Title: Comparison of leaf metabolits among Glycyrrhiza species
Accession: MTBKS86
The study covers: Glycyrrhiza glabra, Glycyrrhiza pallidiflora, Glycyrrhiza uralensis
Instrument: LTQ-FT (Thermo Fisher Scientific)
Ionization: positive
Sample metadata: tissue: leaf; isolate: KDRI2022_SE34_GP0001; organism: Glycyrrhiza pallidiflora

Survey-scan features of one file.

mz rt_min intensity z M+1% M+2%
810.902 36.06 2.0e4 - - -
779.390 36.06 1.8e4 - - -
987.482 36.09 9.3e4 1 53 -
691.222 36.09 5.0e4 - - -
379.039 36.09 3.3e4 - - -
606.325 36.09 2.5e4 - - -
606.339 36.09 2.3e4 - - -
987.418 36.09 2.2e4 - - -
509.163 36.12 1.0e5 - - -
533.130 36.12 7.1e4 - - -
487.181 36.12 6.5e4 - - -
504.208 36.12 6.4e4 - - -
686.266 36.12 4.9e4 - - -
520.276 36.12 4.3e4 1 45 -
593.187 36.12 3.1e4 - - -
589.228 36.16 7.2e4 - - -
308.001 36.16 6.5e4 1 16 80
624.266 36.16 4.8e4 - - -
273.112 36.16 3.7e4 - - -
629.221 36.16 3.6e4 - - -
858.435 36.16 3.3e4 - - -
827.445 36.16 3.1e4 - - -
665.208 36.16 2.1e4 - - -
593.151 36.18 6.1e4 - - -
457.147 36.18 5.4e4 - - -
631.203 36.18 5.3e4 - - -
452.178 36.18 3.7e4 - - -
974.442 36.18 2.0e4 - - -
273.107 36.18 2.0e4 - - -
417.155 36.18 1.9e4 - - -
453.195 36.20 7.5e4 - - -
553.192 36.20 4.9e4 - - -
1103.564 36.20 3.8e4 1 82 -
1191.580 36.20 3.0e4 - - -
452.198 36.20 2.4e4 - - -
466.265 36.24 3.7e4 - - -
510.162 36.24 2.9e4 - - -
522.273 36.24 2.9e4 - - -
522.284 36.24 1.9e4 - - -
697.304 36.28 7.2e4 2 104 -
1069.560 36.28 6.6e4 - - -
697.826 36.28 6.0e4 - - -
527.228 36.28 5.6e4 - - -
616.811 36.28 4.2e4 - - -
547.145 36.28 4.2e4 - - -
471.220 36.28 3.5e4 - - -
607.333 36.28 1.9e4 - - -
777.389 36.32 7.3e4 1 50 -
772.434 36.32 6.9e4 - - -
755.369 36.32 5.8e4 - - -
755.393 36.32 4.7e4 1 27 -
625.277 36.32 2.4e4 - - -
755.204 36.37 9.5e4 - - -
1249.622 36.37 7.6e4 1 72 23
435.126 36.37 5.4e4 - - -
811.920 36.37 1.8e4 - - -
420.699 36.42 8.2e4 - - -
740.337 36.42 6.7e4 - - -
612.308 36.42 5.0e4 - - -
421.213 36.42 4.8e4 - - -
823.368 36.46 1.0e5 1 49 -
297.112 36.46 7.1e4 - - -
373.164 36.46 7.0e4 - - -
420.708 36.46 5.5e4 - - -
863.356 36.46 4.2e4 - - -
379.038 36.46 3.6e4 - - -
691.222 36.46 3.4e4 - - -
552.224 36.50 6.3e4 - - -
971.486 36.50 3.8e4 - - -
957.507 36.50 2.7e4 - - -
525.304 36.50 2.6e4 - - -
1073.482 36.54 7.8e4 1 56 -
309.998 36.54 6.1e4 - - -
466.265 36.54 5.2e4 - - -
571.290 36.54 2.4e4 - - -
606.349 36.57 9.2e4 1 39 -
380.032 36.57 8.0e4 - - -
535.218 36.57 2.5e4 - - -
621.349 36.57 2.3e4 - - -
609.293 36.57 2.0e4 - - -
307.994 36.57 2.0e4 - - -
235.177 36.59 8.8e4 - - -
583.106 36.59 6.8e4 - - -
280.562 36.59 4.9e4 - - -
1045.522 36.59 3.6e4 - - -
469.354 36.59 3.5e4 - - -
1059.427 36.59 3.5e4 - - -
552.266 36.59 3.1e4 - - -
1081.485 36.59 2.7e4 - - -
549.124 36.59 2.2e4 - - -
359.753 36.59 2.0e4 - - -
271.188 36.59 1.9e4 - - -
557.221 36.59 1.9e4 - - -
553.096 36.62 5.9e4 - - -
377.042 36.62 5.4e4 - - -
929.511 36.62 2.0e4 - - -
533.158 36.62 1.9e4 - - -
863.389 36.64 3.8e4 1 32 -
509.163 36.64 2.4e4 - - -
858.434 36.66 3.1e4 - - -
